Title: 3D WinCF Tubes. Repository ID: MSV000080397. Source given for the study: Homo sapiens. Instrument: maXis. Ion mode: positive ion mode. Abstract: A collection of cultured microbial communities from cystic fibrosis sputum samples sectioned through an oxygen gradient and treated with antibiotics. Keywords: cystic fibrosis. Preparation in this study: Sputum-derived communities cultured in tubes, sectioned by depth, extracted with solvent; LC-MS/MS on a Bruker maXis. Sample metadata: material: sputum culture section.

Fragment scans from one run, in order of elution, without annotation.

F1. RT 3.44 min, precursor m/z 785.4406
Peak, m/e, RelativeIntensity
1, 101.0681, 10
2, 169.1322, 9
3, 181.9814, 11
4, 214.1285, 9
5, 227.1771, 17
6, 245.0773, 14
7, 312.2162, 10
8, 328.2271, 18
9, 359.1527, 100
10, 360.1585, 28
11, 399.2953, 11
12, 409.2786, 17
13, 410.2783, 12
14, 458.2163, 11
15, 482.7237, 9
16, 524.3423, 9
17, 650.7358, 11
18, 785.4401, 16

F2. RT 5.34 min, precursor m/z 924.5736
Peak, m/e, RelativeIntensity
1, 223.1195, 7
2, 233.0293, 8
3, 315.2336, 8
4, 331.8126, 7
5, 345.1432, 8
6, 369.1158, 7
7, 496.4247, 7
8, 615.8842, 7
9, 668.8625, 8
10, 696.9819, 8
11, 726.0980, 9
12, 779.8096, 7
13, 787.0933, 7
14, 810.8165, 6
15, 921.0002, 7
16, 921.9053, 8
17, 922.0104, 100
18, 923.0038, 29

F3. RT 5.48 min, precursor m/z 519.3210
Peak, m/e, RelativeIntensity
1, 102.0892, 11
2, 112.8774, 8
3, 155.1026, 10
4, 159.0717, 12
5, 221.1169, 8
6, 232.8385, 10
7, 246.0088, 11
8, 260.1620, 100
9, 261.1668, 31
10, 282.9924, 8
11, 291.0619, 8
12, 310.8654, 9
13, 310.9250, 7
14, 336.2784, 9
15, 356.8565, 9
16, 357.2172, 8
17, 409.1648, 15
18, 417.1177, 8

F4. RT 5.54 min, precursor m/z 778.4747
Peak, m/e, RelativeIntensity
1, 140.9948, 14
2, 156.0721, 11
3, 191.0763, 13
4, 233.8040, 11
5, 260.1648, 100
6, 261.1652, 17
7, 261.2029, 13
8, 262.0293, 10
9, 287.0498, 14
10, 305.1401, 10
11, 319.9278, 12
12, 364.9571, 11
13, 425.1254, 11
14, 439.2133, 10
15, 451.1718, 11
16, 475.9471, 14
17, 609.1638, 10
18, 722.4979, 11

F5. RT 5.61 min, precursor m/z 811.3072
Peak, m/e, RelativeIntensity
1, 135.0073, 12
2, 177.0566, 13
3, 184.0706, 13
4, 260.0027, 12
5, 292.8280, 12
6, 348.1006, 12
7, 357.9839, 11
8, 409.1534, 11
9, 425.0353, 12
10, 425.1310, 100
11, 426.1360, 35
12, 427.1380, 19
13, 427.1856, 11
14, 457.1833, 11
15, 604.8832, 12
16, 620.1397, 11
17, 649.0281, 13
18, 752.0551, 11

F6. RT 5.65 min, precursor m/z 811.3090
Peak, m/e, RelativeIntensity
1, 134.9980, 6
2, 138.0572, 4
3, 164.0544, 4
4, 184.0677, 3
5, 198.1506, 4
6, 338.9264, 4
7, 382.1654, 4
8, 409.1548, 4
9, 425.1320, 100
10, 426.0892, 5
11, 426.1395, 22
12, 427.1375, 10
13, 428.1270, 5
14, 431.1432, 4
15, 542.8259, 4
16, 593.8209, 4
17, 750.1753, 3
18, 774.9381, 4

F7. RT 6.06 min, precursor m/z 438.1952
Peak, m/e, RelativeIntensity
1, 113.0443, 5
2, 137.0827, 6
3, 139.0917, 5
4, 157.0647, 5
5, 202.1049, 5
6, 232.0989, 6
7, 286.0943, 5
8, 303.1193, 14
9, 303.1627, 6
10, 304.1252, 6
11, 330.9988, 6
12, 349.4201, 5
13, 366.6836, 5
14, 395.0901, 5
15, 395.2007, 5
16, 431.9943, 5
17, 435.3517, 5
18, 438.1954, 100

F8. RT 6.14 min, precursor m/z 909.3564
Peak, m/e, RelativeIntensity
1, 202.1244, 5
2, 360.0629, 4
3, 437.1923, 100
4, 438.1961, 32
5, 439.1991, 8
6, 471.1661, 8
7, 483.2039, 5
8, 491.1286, 8
9, 493.3366, 6
10, 493.8413, 4
11, 495.1517, 22
12, 496.1533, 6
13, 497.1458, 19
14, 498.3622, 5
15, 499.1658, 30
16, 500.1606, 10
17, 592.2327, 5
18, 907.2963, 4

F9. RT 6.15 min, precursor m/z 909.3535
Peak, m/e, RelativeIntensity
1, 219.0259, 6
2, 250.0820, 6
3, 281.9865, 5
4, 332.3272, 6
5, 337.2778, 6
6, 437.1926, 100
7, 438.1964, 22
8, 439.1965, 13
9, 471.1624, 6
10, 490.1377, 7
11, 491.1342, 14
12, 492.1315, 6
13, 495.1485, 21
14, 497.1417, 8
15, 499.1623, 7
16, 507.1505, 5
17, 605.1520, 5
18, 621.0261, 5

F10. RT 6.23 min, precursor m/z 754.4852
Peak, m/e, RelativeIntensity
1, 161.9961, 12
2, 184.0726, 38
3, 184.1118, 15
4, 343.1412, 11
5, 437.1902, 100
6, 438.1940, 60
7, 438.2727, 10
8, 439.1846, 12
9, 517.9317, 11
10, 522.9249, 13
11, 524.2076, 13
12, 541.8728, 11
13, 560.7106, 11
14, 570.5067, 13
15, 584.1819, 11
16, 592.1175, 11
17, 605.2994, 11
18, 678.0982, 11

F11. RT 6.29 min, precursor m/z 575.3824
Peak, m/e, RelativeIntensity
1, 137.0105, 7
2, 172.0742, 8
3, 202.1048, 7
4, 235.1404, 10
5, 249.1493, 7
6, 279.2659, 7
7, 287.3026, 8
8, 288.1935, 100
9, 289.1980, 40
10, 290.1978, 19
11, 328.9224, 7
12, 360.9994, 8
13, 382.9200, 8
14, 413.1200, 7
15, 441.7586, 9
16, 470.8392, 7
17, 490.1820, 8
18, 517.1763, 7

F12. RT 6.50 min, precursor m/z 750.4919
Peak, m/e, RelativeIntensity
1, 129.0345, 30
2, 184.0709, 33
3, 185.0786, 16
4, 204.0964, 17
5, 204.9123, 15
6, 253.0143, 23
7, 427.7898, 20
8, 451.2104, 100
9, 452.2055, 27
10, 453.2172, 25
11, 461.2004, 18
12, 483.2480, 16
13, 503.1938, 19
14, 546.0870, 17
15, 577.5016, 20
16, 584.3304, 20
17, 660.0850, 16
18, 689.0436, 20
